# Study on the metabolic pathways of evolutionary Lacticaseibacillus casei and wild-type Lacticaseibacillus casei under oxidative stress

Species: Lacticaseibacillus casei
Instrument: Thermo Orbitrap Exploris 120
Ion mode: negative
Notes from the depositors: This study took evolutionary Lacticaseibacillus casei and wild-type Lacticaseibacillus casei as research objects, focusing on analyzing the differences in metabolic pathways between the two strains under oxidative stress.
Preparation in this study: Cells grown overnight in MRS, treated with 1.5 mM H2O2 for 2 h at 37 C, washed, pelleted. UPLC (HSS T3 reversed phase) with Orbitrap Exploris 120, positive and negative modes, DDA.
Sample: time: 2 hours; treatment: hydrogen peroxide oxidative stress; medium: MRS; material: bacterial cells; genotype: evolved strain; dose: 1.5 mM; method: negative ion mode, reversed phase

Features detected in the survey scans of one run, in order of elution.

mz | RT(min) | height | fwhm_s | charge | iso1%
269.0457 | 3.98 | 1.7e6 | 2 | 1 | 17
296.0778 | 3.98 | 1.4e6 | 2 | 1 | 16
291.1353 | 3.98 | 4.8e5 | 2 | 1 | 18
101.0244 | 3.98 | 1.5e6 | 2 | - | -
245.1145 | 3.98 | 6.6e5 | 2 | 1 | 14
343.2128 | 3.98 | 5.2e5 | 9 | 1 | 28
178.0511 | 3.99 | 1.3e6 | 2 | - | -
179.0351 | 4.00 | 5.8e5 | 4 | 1 | 15
75.0088 | 4.00 | 3.5e6 | 1 | - | -
229.0620 | 4.00 | 1.1e6 | 2 | 1 | 13
117.0194 | 4.00 | 1.0e6 | 2 | - | -
186.0773 | 4.00 | 7.6e5 | 3 | - | -
231.1239 | 4.00 | 5.6e5 | 3 | - | -
216.0879 | 4.00 | 4.7e5 | 3 | - | -
517.2672 | 4.01 | 6.9e5 | 2 | 1 | 31
75.0088 | 4.02 | 3.6e6 | 2 | - | -
101.0244 | 4.03 | 1.4e6 | 1 | - | -
453.2724 | 4.03 | 5.4e5 | 4 | 1 | 22
285.1458 | 4.03 | 4.5e5 | 3 | 1 | 14
374.1723 | 4.04 | 2.0e6 | 5 | 1 | 21
185.1185 | 4.04 | 5.6e5 | 2 | 1 | 9
220.0981 | 4.04 | 1.2e6 | 2 | 1 | 14
424.1647 | 4.04 | 7.8e5 | 2 | 1 | 23
562.1950 | 4.04 | 5.7e5 | 2 | 1 | 27
270.9287 | 4.04 | 4.9e5 | 3 | - | -
388.1880 | 4.05 | 1.6e6 | 2 | 1 | 23
230.1036 | 4.05 | 9.4e5 | 3 | 1 | 11
268.9317 | 4.05 | 7.7e5 | 3 | - | -
509.2623 | 4.05 | 6.6e5 | 3 | 1 | 28
345.0603 | 4.05 | 5.1e5 | 2 | - | -
796.3786 | 4.05 | 2.6e6 | 2 | 1 | 49
117.0194 | 4.05 | 1.1e6 | 5 | - | -
215.1039 | 4.05 | 9.0e5 | 3 | 1 | 8
241.1196 | 4.05 | 4.5e5 | 4 | 1 | 13
101.0245 | 4.06 | 1.4e6 | 3 | - | -
122.0248 | 4.06 | 4.6e5 | 11 | - | -
75.0088 | 4.07 | 3.6e6 | 5 | - | -
144.0456 | 4.07 | 2.2e6 | 2 | - | -
485.2414 | 4.07 | 8.0e5 | 3 | 1 | 30
245.1396 | 4.07 | 4.5e5 | 2 | 1 | 12
